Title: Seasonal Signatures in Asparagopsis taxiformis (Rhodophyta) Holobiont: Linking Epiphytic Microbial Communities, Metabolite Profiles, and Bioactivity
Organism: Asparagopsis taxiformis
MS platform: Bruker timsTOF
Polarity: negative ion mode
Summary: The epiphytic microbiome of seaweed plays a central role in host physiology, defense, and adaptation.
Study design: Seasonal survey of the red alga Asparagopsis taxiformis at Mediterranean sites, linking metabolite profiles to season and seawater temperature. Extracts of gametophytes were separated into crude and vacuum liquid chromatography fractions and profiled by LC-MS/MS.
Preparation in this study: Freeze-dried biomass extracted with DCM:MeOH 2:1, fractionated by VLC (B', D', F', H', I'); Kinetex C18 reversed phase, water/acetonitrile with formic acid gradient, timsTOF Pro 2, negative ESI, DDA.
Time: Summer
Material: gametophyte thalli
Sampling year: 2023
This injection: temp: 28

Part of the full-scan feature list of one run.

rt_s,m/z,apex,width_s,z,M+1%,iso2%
820,440.8603,4.5e3,33,-,-,-
820,416.8419,2.5e3,37,-,-,-
823,299.0444,3.3e3,14,-,-,-
823,512.9805,2.2e3,9,-,-,-
823,341.0447,1.9e3,6,-,-,-
823,321.0803,1.9e3,6,-,-,-
824,221.0669,5.9e3,11,-,-,-
824,301.0520,4.2e3,11,-,-,-
824,407.0160,2.4e3,10,-,-,-
824,339.0032,2.3e3,7,-,-,-
824,472.9885,1.6e3,7,-,-,-
825,220.1470,5.5e3,6,-,-,-
825,315.1576,4.0e3,6,-,-,-
825,343.0631,1.6e3,7,-,-,-
828,166.9574,1.8e3,45,-,-,-
829,244.9059,2.8e3,42,-,-,-
830,284.8677,2.0e3,37,-,-,-
830,161.1000,1.7e3,6,-,-,-
830,390.8317,1.4e3,28,-,-,-
830,184.9680,1.2e3,16,-,-,-
830,612.7971,1.1e3,9,-,-,-
831,156.9211,2.2e3,49,-,-,-
833,244.8750,4.3e3,40,-,-,-
834,209.1546,2.2e3,5,-,-,-
835,277.1839,6.9e3,8,-,-,-
835,204.9134,3.6e3,51,-,-,-
835,118.9518,1.4e3,25,-,-,-
836,292.1919,4.6e3,4,-,-,-
837,221.1549,7.6e3,7,-,-,-
837,352.8629,2.7e3,27,-,-,-
838,291.1998,4.8e3,7,-,-,-
838,206.1552,3.2e3,5,-,-,-
838,350.8398,1.5e3,27,-,-,-
839,392.8555,1.5e3,14,-,-,-
840,311.1689,2.3e3,5,-,-,-
842,305.2156,2.7e3,7,-,-,-
844,325.1841,2.2e3,6,-,-,-
844,286.8911,2.0e3,39,-,-,-
850,339.2006,3.2e3,6,-,-,-
850,180.9264,1.5e3,28,-,-,-
850,116.9725,1.3e3,20,-,-,-
853,473.2827,3.3e3,4,-,-,-
853,326.3150,2.4e3,27,-,-,-
854,623.4858,1.4e3,12,-,-,-
857,661.5263,5.4e3,20,-,-,-
857,601.5051,4.0e3,22,1,42,-
857,647.5102,1.3e3,10,-,-,-
857,327.1798,1.3e3,16,-,-,-
858,199.1708,3.6e3,6,-,-,-
860,662.5297,2.5e3,18,-,-,-
860,443.1414,2.0e3,33,-,-,-
860,421.1492,1.9e3,14,-,-,-
860,383.1753,1.6e3,14,-,-,-
860,216.8329,1.5e3,26,-,-,-
861,637.4819,2.0e3,21,-,-,-
861,170.8450,1.3e3,14,-,-,-
862,419.1515,4.1e3,20,-,-,-
862,307.1960,2.3e3,33,-,-,-
863,467.2311,2.2e3,34,-,-,-
863,449.2943,2.1e3,28,-,-,-
864,533.4064,5.9e3,31,-,-,-
864,112.9857,5.4e3,51,-,-,-
864,343.2680,1.8e3,30,-,-,-
864,465.2243,1.6e3,25,-,-,-
864,702.5961,1.5e3,16,-,-,-
865,467.2868,6.3e3,37,-,-,-
865,718.3147,3.9e3,42,1,37,-
865,225.1857,2.4e3,5,-,-,-
865,221.1544,1.3e3,4,-,-,-
866,511.3602,3.4e3,28,-,-,-
866,352.3302,2.2e3,17,-,-,-
866,617.4820,1.8e3,24,-,-,-
867,474.3878,4.9e3,32,1,36,-
867,519.3909,3.1e3,28,-,-,-
867,409.2647,3.0e3,35,-,-,-
867,533.3517,2.7e3,35,-,-,-
867,337.3115,2.3e3,34,-,-,-
867,453.2704,1.8e3,23,-,-,-
867,529.4625,1.7e3,20,-,-,-
867,184.8637,1.6e3,29,-,-,-
867,429.2136,1.2e3,9,-,-,-
868,236.1058,1.1e3,8,-,-,-
869,100.9336,2.1e3,34,-,-,-
869,641.5723,1.9e3,28,-,-,-
869,213.1860,1.8e3,5,-,-,-
869,299.0443,1.4e3,23,-,-,-
870,677.5493,2.5e3,31,-,-,-
870,701.5935,2.2e3,32,-,-,-
870,534.3540,1.6e3,15,-,-,-
870,520.3932,1.5e3,19,-,-,-
871,509.3619,7.0e3,29,-,-,-
871,429.2472,3.1e3,40,-,-,-
871,154.9474,2.9e3,51,-,-,-
871,534.4089,2.7e3,30,-,-,-
871,240.0791,1.6e3,40,-,-,-
871,469.2389,1.3e3,30,-,-,-
872,284.2599,3.3e3,27,-,-,-
872,375.2935,2.7e3,27,-,-,-
872,468.2889,2.1e3,32,-,-,-
872,679.5481,2.0e3,21,-,-,-
872,587.3393,1.7e3,19,-,-,-
872,174.8873,1.5e3,25,-,-,-
873,312.2911,2.7e3,29,-,-,-
873,678.5512,1.5e3,21,-,-,-
873,682.3345,1.1e3,9,-,-,-
874,700.3240,3.2e3,38,-,-,-
874,686.3085,1.6e3,23,-,-,-
874,156.9548,1.4e3,18,-,-,-
875,883.5573,1.7e3,18,-,-,-
875,676.2696,1.6e3,16,-,-,-
876,691.2867,2.8e3,28,-,-,-
877,510.3642,2.9e3,29,-,-,-
877,239.2019,2.8e3,6,-,-,-
877,172.9581,2.1e3,42,-,-,-
880,221.0673,1.5e3,29,-,-,-
883,134.8947,5.5e3,53,-,-,-
884,136.8919,2.4e3,60,-,-,-
885,429.2133,1.5e3,14,-,-,-
890,248.8955,1.4e3,8,-,-,-
